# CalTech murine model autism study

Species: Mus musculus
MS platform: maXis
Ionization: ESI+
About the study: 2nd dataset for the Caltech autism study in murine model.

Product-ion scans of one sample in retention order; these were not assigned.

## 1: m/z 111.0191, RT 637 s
78.9970  3069
79.9944  727
84.9955  614
87.0047  659
88.0027  9999
97.0096  5908
97.9499  523
98.0046  454
100.0120  4182
106.0148  1227
108.0922  727

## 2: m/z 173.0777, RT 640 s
110.9762  1082
117.9754  643
130.0593  1140
149.9537  643
153.9600  555
155.9694  614
173.0789  9999

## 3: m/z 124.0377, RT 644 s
79.0292  187
80.0472  198
105.8731  113
106.0695  193
107.0578  136
116.9690  108
124.0380  9999

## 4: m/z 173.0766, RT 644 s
86.0981  580
125.9573  746
126.1239  414
130.0676  1409
132.9662  580
133.9333  829
154.9667  1658
173.0767  9999

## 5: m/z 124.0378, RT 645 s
80.0453  218
124.0372  9999

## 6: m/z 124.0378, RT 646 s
80.0554  276
107.0596  336
116.9720  202
124.0377  9999

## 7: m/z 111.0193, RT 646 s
78.9980  3029
83.9993  1943
88.0039  9999
89.0049  2741
97.0092  7773
100.0147  2856

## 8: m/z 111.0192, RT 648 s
78.9987  8954
88.0046  6567
88.0229  1716
89.0001  3432
91.0041  2685
93.0055  4030
97.0082  9999
98.0040  1642
100.0116  7314
106.0114  3432
109.0175  2313
111.0177  3208

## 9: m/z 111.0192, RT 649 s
79.0008  997
87.0030  1682
88.0028  9999
88.9986  1121
94.0239  654
97.0098  3178
98.0049  1557
99.9907  903
106.0164  3364
107.0122  841
109.0165  3801

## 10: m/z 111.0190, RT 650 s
78.9989  6176
88.0031  9999
89.0002  3220
89.8917  654
97.0081  2854
100.0121  4763
106.0121  2566

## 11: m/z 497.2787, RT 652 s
92.9305  352
154.9915  329
184.0740  411
215.8865  376
235.9077  352
279.1367  376
285.9589  352
292.9382  376
312.1534  340
329.9953  352
336.0347  387
336.9822  411
369.0260  364
372.0821  340
431.1060  528
441.2196  1373
442.2177  505
467.1352  481
494.5253  411
494.5696  962
495.5681  1678
497.2803  9999

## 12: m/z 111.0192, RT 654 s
78.9987  4545
83.9956  1767
88.0040  7475
88.9882  1666
89.0040  2323
97.0080  9896
98.0016  555
100.0103  9999
106.0126  9950
107.0144  1970
109.0200  3181

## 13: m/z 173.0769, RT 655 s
130.0655  1268
130.9269  1561
131.0790  1171
133.9312  1950
143.9716  1366
154.9633  829
161.9240  1561
173.0754  9999

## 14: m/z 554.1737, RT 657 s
207.0312  2040
208.0345  823
223.0615  5590
225.0422  3576
226.0409  704
250.9617  613
266.9946  1930
268.9975  723
281.0496  2104
282.0498  759
283.0431  595
285.0094  1628
297.0780  1107
299.0605  2497
300.0553  668
355.0708  4492
356.0727  2178
357.0677  1372
358.0659  704
371.0988  9999
372.1009  3896
373.1074  1070

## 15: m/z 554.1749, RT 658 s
190.9992  484
207.0298  1732
223.0622  5327
224.0637  710
225.0426  2024
265.0170  431
266.9976  1666
281.0485  2032
282.0493  731
285.0078  1338
297.0818  1379
298.0822  571
299.0614  1535
300.0607  566
355.0677  2573
356.0644  792
357.0703  628
371.0996  9999
372.1001  3066
373.0972  1871
445.1176  546

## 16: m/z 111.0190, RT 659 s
78.9971  951
84.9942  787
88.0035  9999
89.0102  1114
97.0095  6523
97.9979  1573
100.0127  3410
106.0149  1082
107.0118  853
109.0141  1836

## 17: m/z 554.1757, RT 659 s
207.0319  1110
208.0346  605
223.0625  5800
224.0606  519
225.0420  2983
226.0458  511
241.0780  706
266.9995  706
281.0482  1664
285.0110  1296
286.0124  461
297.0826  1368
299.0609  2946
300.0585  634
355.0694  2522
356.0669  756
357.0649  1074
371.1002  9999
372.0987  2968
373.1001  2398
503.1130  432

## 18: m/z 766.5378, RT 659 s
86.0966  779
122.1419  886
164.0076  1114
184.0713  9999
185.0748  840
186.0752  962
195.0022  1283
203.1789  1252
265.2479  825
279.2654  1389
330.2753  1542
339.2881  1084
577.5198  901
578.5244  870
579.5334  962
625.5192  9296
626.5253  3999
627.5278  962
727.4679  855
728.4838  825
764.5533  1389
766.5403  6352

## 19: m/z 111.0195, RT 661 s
78.9965  3132
83.9963  555
84.9964  1869
87.0048  1717
88.0041  9999
89.0037  2070
91.0051  1515
97.0107  8129
99.9936  1919
100.0107  7826
101.0110  1666
106.0086  1817
106.9893  1161
109.0149  3484

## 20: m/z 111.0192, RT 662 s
78.9979  5454
83.9966  2597
88.0023  6059
88.9999  995
91.0072  1255
92.0049  736
93.0010  1472
97.0082  9999
98.0583  563
98.9976  3029
100.0102  7489
101.0124  1775
101.1292  476
109.0160  1428

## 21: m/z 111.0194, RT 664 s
77.9995  1135
84.0001  1312
88.0033  9999
88.9993  674
92.0751  567
97.0097  7411
98.0065  2729
100.0152  1028
101.0124  2517
106.0142  1809
109.0167  3191
111.0172  2658

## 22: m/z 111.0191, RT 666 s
78.9967  1390
83.9961  994
88.0035  9999
89.0012  2053
91.0095  1987
97.0086  4272
97.9983  1523
100.0109  2715
106.0145  1126
109.0196  1755

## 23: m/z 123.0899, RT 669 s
79.0535  1878
83.0583  1394
84.0452  1333
106.0260  1636
116.9703  2726
123.0898  9999

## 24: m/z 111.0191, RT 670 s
78.9971  2524
83.9952  1694
85.9953  1262
87.9865  1163
88.0042  6542
88.9984  997
91.0085  964
92.9996  997
93.9951  1030
97.0094  6611
98.0042  1130
100.0141  9999
100.9523  565
108.9643  631
109.0173  1760

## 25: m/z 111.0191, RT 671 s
79.0154  1683
84.9939  1887
88.0045  9389
89.0006  2754
97.0097  9999
97.0758  561
98.0036  2602
99.9200  1377
100.0139  1276
111.0198  1428

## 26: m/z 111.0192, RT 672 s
78.9961  4340
83.9958  9999
88.0032  2093
89.0012  2480
91.0098  3257
97.0104  7597
100.0118  4340
106.0150  6435
109.0190  5893

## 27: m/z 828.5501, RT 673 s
86.0951  387
117.0716  159
124.9996  155
146.9809  1103
166.0609  182
184.0721  3330
185.0708  166
186.0773  186
441.2437  217
442.2383  186
623.5021  472
645.4854  2281
646.4831  1460
647.4805  383
769.4830  2281
770.4900  968
771.4855  283
825.4727  248
825.5616  201
826.4706  170
826.5709  302
828.5544  9999

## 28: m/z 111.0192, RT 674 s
78.9950  3999
79.9954  2461
83.9943  4846
88.0047  9999
89.0025  2307
97.0099  6386
97.9981  4768
100.0126  6230
106.0082  1769
107.0130  1846
109.0160  1384

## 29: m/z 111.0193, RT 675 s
78.9996  8276
83.9969  2413
88.0047  7104
89.0019  2413
90.9353  1586
91.0058  3242
93.0014  2413
93.0583  965
97.0089  9999
100.0085  9242
100.9997  2827
103.9873  1586
106.0101  3171
109.0182  2619
111.0187  4689

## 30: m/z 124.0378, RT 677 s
78.0352  268
80.0466  358
83.0593  472
115.9593  281
124.0386  9999

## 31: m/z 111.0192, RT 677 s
78.9991  1028
83.9942  474
88.0033  6640
89.0006  1067
91.0055  1225
97.0093  9999
98.9946  909
100.0093  2253
101.0110  1186
107.0082  2253
109.0151  553
111.0210  1146

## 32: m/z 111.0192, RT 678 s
78.9978  5790
79.9974  1459
83.9954  1625
88.0032  9999
89.0013  2250
91.0089  1291
97.0055  709
98.0024  2834
100.0127  1625
105.0093  1333
106.0137  1250
109.0196  1208

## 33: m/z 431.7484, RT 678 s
86.0947  6811
95.0837  8114
125.0025  8842
125.0994  5942
157.0009  4926
173.0176  4782
177.0205  6230
178.9993  7826
184.0724  9853
186.9988  5654
191.0059  5219
209.0235  5507
215.0241  9999
217.0208  6088
237.0341  5073
277.0381  6088
351.1775  4926
357.6794  7680
365.2086  5942
385.1705  9564
429.2451  5654
429.3789  8407

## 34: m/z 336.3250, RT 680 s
83.0834  1340
97.1001  817
128.1100  1372
135.0020  850
142.1196  1111
142.1555  882
149.1306  1045
177.1672  948
184.1678  850
185.1702  1045
190.1615  980
193.1560  882
226.2224  1045
235.2354  1177
238.2108  948
249.2215  1013
268.8670  850
284.1008  980
301.2863  1568
302.2860  1111
319.2955  2157
336.3294  9999

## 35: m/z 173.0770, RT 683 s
119.0553  692
130.0570  554
130.9358  1003
130.9787  796
131.9302  934
148.9441  623
153.9600  796
156.1141  519
159.9644  796
168.0854  727
173.0794  9999

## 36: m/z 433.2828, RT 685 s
111.0583  1293
184.0696  3650
188.1018  1521
190.1182  1406
195.1237  1216
205.0252  1216
209.0187  1445
210.9941  1293
213.0430  1711
216.0006  1255
216.1290  4790
229.0068  1293
231.1467  3347
263.0871  1293
267.0746  1255
347.1740  1406
363.1953  1673
375.1387  1293
375.2071  2661
377.2205  2661
417.2648  1825
433.2855  9999

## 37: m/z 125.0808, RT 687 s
96.0427  7645
101.0299  8229
115.9628  4703
116.9728  9999

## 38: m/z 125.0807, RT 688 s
78.0329  3912
80.0490  3189
84.9589  2754
115.9620  9999
116.9715  6377

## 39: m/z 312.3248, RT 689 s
80.9462  607
88.0745  1723
90.0821  558
115.9982  631
116.9756  485
148.0889  413
153.0616  558
168.0368  679
170.9832  995
209.1749  534
218.8979  510
255.1111  461
256.1186  801
270.2958  874
293.1774  340
308.0503  874
310.1343  461
310.3344  437
312.3266  9999

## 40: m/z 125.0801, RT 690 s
78.0336  620
80.0422  430
83.0550  597
84.0604  764
103.9598  716
115.9648  2769
125.0799  9999

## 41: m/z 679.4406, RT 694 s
83.0860  713
171.1125  693
211.0979  1175
279.2555  482
321.0831  636
325.0562  482
362.1787  501
364.6713  539
398.3602  482
402.2215  501
423.1991  559
424.3048  539
486.4121  713
495.1447  578
505.3464  1117
624.1795  501
641.1847  2196
674.0048  482
677.4522  674
677.5405  578
677.7918  636
679.4418  9999

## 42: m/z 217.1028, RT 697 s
80.9465  1299
132.0518  534
133.9310  2413
135.0772  325
142.1218  603
171.0461  812
174.9590  859
177.1148  511
190.1170  464
217.1036  9999

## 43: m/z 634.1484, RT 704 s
223.0601  1146
224.0632  1942
225.0417  1758
225.0588  2248
227.0370  918
283.0462  1482
287.0054  2415
297.0821  902
299.0764  1513
301.0632  2003
355.0655  1070
356.0662  1804
357.0657  3761
358.0653  2309
371.0974  1789
372.0996  2217
373.0922  5058
374.0965  4143
447.1083  993
448.1229  1758
631.4677  795
634.1486  9999

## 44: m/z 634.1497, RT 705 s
208.0327  1127
209.0294  2137
223.0601  1690
224.0576  1620
225.0593  2841
281.0518  962
283.0480  962
285.0034  1737
286.0043  1268
288.0146  1338
355.0640  1221
357.0597  1080
358.0669  1948
359.0358  1314
371.0974  1361
372.0924  1878
373.1004  3168
374.1041  3990
431.0903  1197
448.1195  1197
631.4097  1057
634.1495  9999

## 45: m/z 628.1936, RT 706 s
207.0317  1542
223.0626  6249
224.0633  1415
225.0438  3608
226.0399  1160
266.9977  4897
268.9936  1510
281.0491  2973
285.0084  2607
286.0074  859
297.0804  1749
299.0637  3340
300.0611  1081
355.0677  9062
356.0580  954
357.0633  1256
359.0323  1573
371.1003  9999
372.0983  2590
373.1045  1446
429.0878  859
445.1209  3037

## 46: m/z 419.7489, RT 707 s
81.0725  3178
130.9990  3925
169.9937  3083
179.0405  3083
181.0208  6259
184.0732  9999
185.0124  4672
186.9803  3830
205.0228  2898
219.0504  4765
225.0179  3737
264.0424  3457
267.2693  3364
292.1118  3271
293.1181  2990
338.6716  3737
340.1808  5327
358.1658  2990
361.1610  8129
362.1626  3737
363.1555  8691
376.8197  3083

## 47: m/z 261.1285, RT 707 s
133.9732  864
151.1073  1029
175.0046  1152
203.1348  741
235.8166  1111
236.1185  659
237.9991  741
245.1522  699
259.2726  947
261.1281  9999

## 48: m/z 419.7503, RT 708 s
86.0936  3095
153.0191  1507
164.9900  1627
166.0640  1825
171.0013  1627
177.0015  2103
184.0704  9999
191.0305  1548
195.0622  2856
203.0353  1548
207.0396  1786
223.0262  2817
227.0355  1666
233.0142  1587
235.0243  1944
241.0395  1745
253.9420  1706
259.0938  1983
358.1704  2856
359.1679  1627
361.1713  4563
363.1575  2221

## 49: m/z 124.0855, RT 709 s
123.0520  1865
123.0894  2137
124.0392  4345
124.0854  9999
124.1635  201

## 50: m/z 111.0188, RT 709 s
78.9954  1979
83.9912  2192
87.0096  1925
88.0021  5722
93.0005  3530
97.0070  2619
98.0036  4653
100.0133  9999
102.0119  1337
109.0169  4865

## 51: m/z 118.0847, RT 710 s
116.9704  471
117.0974  583
117.9815  1009
118.0640  1390
118.0846  9999
118.1217  583

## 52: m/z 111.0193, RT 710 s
84.9879  1356
88.0027  9999
89.0054  1313
91.0053  2246
97.0077  3093
97.9981  1186
100.0113  5126
106.0137  1271
108.9979  1144
109.0130  1356
109.1007  678
111.0177  1440

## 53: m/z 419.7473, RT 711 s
86.0952  4787
124.9999  1853
140.9841  2588
150.9785  1815
163.0072  2741
166.0619  2085
167.0325  1737
168.9942  1853
170.9943  1699
184.0713  9999
185.0088  2278
185.0790  2124
189.0079  1853
191.0117  1815
203.0268  1969
240.1012  1930
292.1342  1853
358.1767  1660
361.1592  4170
362.1761  2588
363.1620  2856
419.7469  1853

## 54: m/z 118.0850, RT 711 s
116.9696  466
117.5069  215
117.9581  1200
118.0835  9999

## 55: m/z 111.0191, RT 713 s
78.9997  3291
79.9980  2671
83.9948  1366
88.0047  9999
88.9990  1863
92.0058  1925
97.0086  7079
98.0039  3540
98.9942  2422
100.0120  4162
106.0151  5029
107.0094  1925
109.0198  1428

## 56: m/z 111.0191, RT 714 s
78.9980  9999
79.9967  2084
83.9983  4582
88.0030  8193
91.0079  2291
97.0077  3264
98.9863  2221
100.0112  3681
109.0199  1875

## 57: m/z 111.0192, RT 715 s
88.0036  9999
92.0497  1301
92.9994  1301
97.0083  4267
97.9963  1097
100.0109  2602

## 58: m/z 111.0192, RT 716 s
78.9979  8398
83.9966  2480
88.0009  9999
88.9992  5278
97.0080  8158
98.0077  2159
100.0093  9838
106.0137  2561

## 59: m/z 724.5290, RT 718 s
86.0966  853
105.0679  1162
123.1149  708
146.9809  1615
147.1130  690
184.0715  3556
185.0757  1615
264.2688  708
279.2621  1016
361.2726  6423
362.2789  780
363.2846  962
364.2646  2540
365.2592  908
540.4774  4810
541.4716  3195
583.5032  1488
584.5117  1035
664.4720  7003
665.4838  3847
721.5895  1162
724.5356  9999

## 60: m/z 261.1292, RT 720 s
259.2790  1903
261.1311  9999

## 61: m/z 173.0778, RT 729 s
131.0633  714
133.9299  1238
151.0353  809
173.0772  9999

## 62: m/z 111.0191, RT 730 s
78.9987  8578
83.9876  2190
84.9919  2130
88.0018  9999
88.0454  1656
92.0037  1775
97.0084  4675
100.0100  9110
101.0079  3491
102.8648  828
106.0149  4260
106.8585  2722
107.0110  1420
111.0190  1716

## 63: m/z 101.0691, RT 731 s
88.9954  1277
101.0688  9999
